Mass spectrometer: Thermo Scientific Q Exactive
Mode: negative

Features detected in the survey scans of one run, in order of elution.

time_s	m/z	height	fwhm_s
443	321.103	4.5e4	7
443	96.009	3.9e4	75
444	98.061	1.5e5	16
444	228.205	4.4e4	105
446	156.999	9.3e4	117
446	302.066	6.0e4	7
447	176.984	1.3e5	6
447	121.944	1.2e5	64
447	96.977	1.2e5	87
447	326.111	9.8e4	26
447	258.848	6.0e4	23
449	200.889	7.0e4	35
449	136.991	5.8e4	98
449	256.851	5.2e4	23
452	246.056	3.6e5	43
452	156.001	1.2e5	118
452	95.010	5.6e4	49
453	198.892	1.0e5	41
453	114.936	4.0e4	23
455	76.970	3.3e5	87
455	238.885	7.0e4	46
455	240.882	4.3e4	48
458	176.002	8.7e4	15
462	89.052	8.3e4	15
462	103.006	7.1e4	10
462	97.004	6.2e4	10
462	304.857	4.1e4	49
462	114.936	4.1e4	12
463	114.031	6.8e4	10
463	214.995	5.0e4	9
465	255.089	2.3e5	9
465	435.152	1.2e5	9
465	141.071	1.1e5	15
465	103.074	1.0e5	9
465	88.998	7.4e4	20
466	375.131	1.1e5	9
466	185.043	7.9e4	10
468	141.070	1.3e5	39
468	136.863	3.8e4	17
469	176.984	1.3e5	25
469	311.104	4.4e4	13
469	180.041	4.1e4	62
469	173.957	3.9e4	87
471	118.952	4.7e4	59
471	182.923	4.5e4	54
472	180.926	1.4e5	54
472	313.098	5.6e4	12
474	196.994	9.9e4	148
474	246.898	8.9e4	49
474	359.152	8.4e4	12
474	156.965	6.8e4	75
474	232.979	4.3e4	88
475	205.098	2.1e5	9
475	222.937	7.5e4	65
475	307.113	5.7e4	13
475	262.929	4.6e4	67
478	235.073	7.3e4	12
478	281.108	5.8e4	19
478	163.082	5.7e4	22
481	134.973	4.7e4	68
481	210.041	4.1e4	16
482	145.971	4.6e4	56
482	94.951	4.1e4	26
484	286.891	6.0e4	45
488	100.986	4.6e4	69
490	176.984	1.2e5	6
490	310.935	4.0e4	45
490	136.863	3.9e4	16
491	218.006	7.7e4	38
491	143.035	4.5e4	79
492	127.001	2.2e5	112
495	259.113	9.2e4	14
495	89.051	6.8e4	11
495	151.026	5.8e4	13
497	364.125	6.6e4	13
497	320.026	5.4e4	11
497	262.067	4.2e4	10
497	136.863	3.9e4	10
497	236.992	3.6e4	47
498	126.905	3.8e5	65
498	171.114	3.8e5	9
498	138.020	3.7e5	99
498	322.077	2.7e5	10
498	303.081	2.4e5	10
498	276.062	2.2e5	11
498	240.086	2.2e5	11
498	219.101	1.5e5	10
498	244.100	1.0e5	10
498	459.196	9.9e4	9
498	298.044	9.3e4	11
498	194.046	9.3e4	13
498	318.029	7.0e4	11
498	321.081	6.1e4	11
498	445.200	6.0e4	7
498	153.103	5.2e4	7
498	346.050	4.9e4	13
498	132.046	3.8e4	17
500	322.089	1.6e5	11
500	382.110	7.1e4	13
500	302.060	4.0e4	13
500	344.071	4.0e4	11
500	368.032	3.8e4	9
501	101.981	5.7e4	65
504	140.963	1.6e5	27
504	181.073	1.2e5	10
504	336.136	9.7e4	13
505	294.904	5.6e4	45
505	159.015	3.7e4	43
508	223.020	1.6e5	58
508	143.991	1.1e5	43
508	270.943	1.0e5	51
510	204.971	2.0e5	51
510	228.932	1.4e5	49
510	246.981	1.1e5	42
510	139.015	6.6e4	20
510	334.897	4.2e4	13
510	280.957	3.7e4	17
510	206.950	3.7e4	49
511	181.009	2.9e5	58
511	162.960	1.7e5	52
511	140.964	1.3e5	10
511	188.939	1.0e5	52
511	123.989	8.3e4	67
511	256.996	5.2e4	20
513	152.996	2.0e5	11
513	176.984	9.0e4	10
513	286.974	5.2e4	46
515	132.868	3.2e5	43
515	331.029	4.4e4	7
517	115.070	3.5e5	117
517	307.068	1.1e5	16
517	232.069	7.4e4	95
517	283.023	5.9e4	9
517	148.952	5.9e4	115
518	72.009	1.4e5	7
518	141.070	1.4e5	16
518	253.033	1.2e5	18
518	160.062	1.0e5	14
518	130.066	9.3e4	14
518	183.103	8.6e4	121
518	299.071	7.9e4	13
518	278.000	6.2e4	18
518	367.089	4.1e4	11
518	451.136	3.9e4	10
520	225.065	3.7e5	8
520	142.066	3.7e5	13
520	390.144	3.4e5	10
520	222.030	3.3e5	17
520	261.041	2.5e5	11
520	248.054	2.0e5	18
520	342.029	2.0e5	17
520	204.080	1.6e5	14
520	429.155	1.3e5	8
520	412.126	9.7e4	13
520	288.060	9.0e4	14
520	280.050	8.5e4	20
520	157.077	8.1e4	16
520	263.038	8.1e4	11
520	302.107	7.3e4	11
520	159.093	7.1e4	14
520	205.068	7.0e4	16
520	338.037	6.5e4	14
520	379.045	6.2e4	6
520	239.060	5.8e4	17
520	448.102	5.8e4	10
520	407.173	5.1e4	8
520	232.059	4.7e4	11
520	385.070	4.5e4	13
520	472.146	4.4e4	6
520	186.056	4.0e4	14
520	484.102	4.0e4	7
521	329.151	4.1e5	13
521	125.900	3.5e5	21
521	118.066	3.3e5	14
521	445.092	3.2e5	11
521	368.162	2.3e5	10
521	72.009	1.4e5	13
521	577.205	7.1e4	8
521	385.109	6.6e4	10
521	155.071	5.6e4	117
521	118.005	4.4e4	57
521	344.026	4.3e4	17
521	334.152	4.0e4	6
522	249.049	3.0e5	21
522	125.899	2.8e5	17
522	134.866	2.4e5	23
522	203.176	1.7e5	11
522	136.863	1.7e5	20
522	127.897	1.4e5	17
522	262.049	1.2e5	14
522	224.027	1.2e5	14
522	89.051	7.5e4	23
522	538.193	5.7e4	10
522	147.947	5.1e4	27
522	98.949	4.9e4	43
522	201.077	4.3e4	28
522	171.020	3.9e4	18
524	119.050	3.5e5	13
524	134.865	3.3e5	23
524	322.061	2.4e5	17
524	165.142	2.3e5	13
524	306.084	1.4e5	17
524	146.061	1.1e5	21
524	433.136	7.1e4	13
524	200.048	7.1e4	13
524	341.032	6.9e4	14
524	156.005	6.0e4	112
524	219.077	5.6e4	13
524	262.023	4.8e4	16
524	250.982	4.6e4	21
524	101.040	4.6e4	7
524	427.119	3.8e4	10
525	87.009	3.7e5	105
525	122.033	1.8e5	595
525	135.971	1.6e5	41
525	141.071	1.6e5	33
525	158.939	1.0e5	17
525	391.125	9.9e4	14
525	328.078	9.9e4	20
525	114.936	8.9e4	21
525	238.040	6.6e4	23
525	115.921	6.5e4	13
525	457.097	6.4e4	14
525	160.936	5.4e4	16
525	116.934	4.8e4	18
525	168.030	4.1e4	53
525	147.031	4.0e4	26
525	104.043	3.6e4	11
527	146.046	2.1e5	8
527	286.067	2.0e5	20
527	236.971	1.1e5	47
527	94.005	9.8e4	118
527	280.013	7.5e4	17
527	146.989	6.7e4	10
527	136.862	6.0e4	20
527	327.995	5.4e4	23
527	250.053	5.2e4	16
527	163.064	4.6e4	13
528	126.905	4.1e5	68
528	310.029	9.5e4	24
528	352.039	7.7e4	14
530	189.070	9.0e4	9
530	233.057	7.3e4	14
530	213.015	5.1e4	30
530	202.987	4.0e4	64
531	137.035	9.1e4	37
532	140.964	1.7e5	23
532	88.998	8.7e4	18
534	376.001	3.7e4	16
535	260.083	6.2e4	23
535	219.007	3.9e4	60
537	204.971	1.7e5	14
537	246.981	1.1e5	17
537	228.932	1.0e5	13
537	246.898	5.4e4	13
537	256.996	5.1e4	13
537	286.974	4.6e4	11
537	159.015	3.9e4	11
537	362.054	3.8e4	13
538	164.006	3.3e5	7
538	140.964	1.2e5	7
538	123.989	8.3e4	17
538	270.943	7.0e4	11
538	91.030	3.8e4	7
540	180.926	7.7e4	17
541	172.142	5.1e4	53
542	242.078	1.8e5	10
542	141.070	1.6e5	34
542	89.051	8.1e4	28
542	164.036	4.8e4	16
542	294.011	4.2e4	20
542	167.071	4.0e4	20
544	115.070	3.3e5	13
544	113.061	1.8e5	7
544	268.122	1.3e5	15
544	138.988	1.2e5	15
544	150.002	9.9e4	261
544	358.113	7.2e4	8
544	210.932	5.6e4	11
544	307.047	5.4e4	10
544	190.051	4.9e4	25
544	212.189	4.4e4	15
544	128.018	3.7e4	18
545	246.066	2.1e5	17
545	204.055	1.6e5	13
545	317.148	1.6e5	13
545	265.075	1.4e5	167
545	359.150	1.2e5	11
545	227.075	5.4e4	10
545	121.944	5.0e4	13
545	127.997	4.6e4	31
547	188.046	4.0e5	14
547	288.077	3.9e5	17
547	252.083	2.5e5	15
547	113.061	2.0e5	14
547	272.099	2.0e5	17
547	228.064	1.8e5	15
547	323.157	1.5e5	11
547	276.044	1.5e5	20
547	199.055	1.2e5	21
547	317.102	1.2e5	13
547	448.197	1.2e5	8
547	389.128	1.1e5	11
547	317.140	7.7e4	13
547	248.057	6.7e4	14
547	328.070	6.7e4	7
547	295.166	6.4e4	6
548	357.109	3.2e5	14
548	190.043	1.1e5	15
548	299.138	1.1e5	11
548	318.055	9.7e4	17
548	129.050	8.2e4	79
548	218.094	7.9e4	68
548	343.173	6.9e4	13
548	198.075	6.1e4	10
548	115.921	6.0e4	17
549	214.070	2.7e5	17
549	293.176	1.3e5	24
549	294.094	1.3e5	18
549	176.984	1.1e5	33
549	246.028	1.0e5	14
549	365.167	9.9e4	11
549	190.108	9.7e4	10
549	227.079	8.3e4	10
549	193.096	8.3e4	7
549	99.009	7.7e4	37
549	161.036	7.0e4	18
549	163.040	5.0e4	10
551	215.065	2.0e5	21
551	265.148	9.6e4	20
551	126.020	6.2e4	23
551	319.097	5.2e4	7
551	72.009	4.7e4	25
551	227.005	4.3e4	8
552	243.062	7.6e4	7
552	80.917	4.6e4	84
552	147.066	4.1e4	24
554	143.071	1.8e5	177
554	109.041	9.2e4	34
554	122.022	8.7e4	27
554	250.112	4.9e4	13
554	421.227	4.4e4	8
555	332.145	2.7e5	31
555	130.105	2.0e5	11
555	215.129	5.1e4	18
555	110.036	3.7e4	40
556	221.093	5.7e4	10
556	135.031	5.3e4	18
556	165.056	4.4e4	24
556	118.030	3.8e4	23
558	418.326	4.7e4	39
558	87.020	4.6e4	9
559	213.015	3.9e4	17
559	182.989	3.8e4	21
561	115.071	3.5e5	237
561	135.894	8.4e4	28
561	165.019	4.6e4	21
561	164.035	3.9e4	23
562	74.024	1.7e5	28
562	180.926	9.5e4	23
562	156.965	5.1e4	21
563	246.898	5.3e4	20
563	220.945	3.8e4	24
565	136.892	1.8e5	23
565	228.932	1.7e5	20
565	188.939	1.4e5	20
565	132.982	1.4e5	51
565	157.098	1.0e5	13
565	123.989	8.7e4	21
565	101.981	5.6e4	30
565	310.935	4.9e4	16
565	156.005	4.4e4	16
565	159.015	4.0e4	23
566	246.981	1.3e5	70
566	270.943	1.2e5	68
566	294.904	6.1e4	14
566	204.913	4.7e4	18
566	334.897	4.6e4	11
566	240.964	3.7e4	13
568	162.960	2.6e5	70
568	286.974	6.4e4	25
568	183.005	4.2e4	18
568	244.906	3.8e4	17
572	106.041	3.5e5	10
572	235.072	8.2e4	20
572	160.936	7.4e4	10
572	175.984	4.2e4	10
573	128.082	6.7e4	21
573	127.989	5.4e4	28
573	103.004	4.9e4	75
573	144.975	3.8e4	16
575	169.098	3.5e5	10
575	113.055	1.6e5	353
575	417.323	1.5e5	166
575	219.078	1.2e5	21
575	120.017	1.2e5	18
575	379.119	1.1e5	13
575	136.863	9.8e4	18
575	138.988	9.6e4	17
575	246.028	8.8e4	17
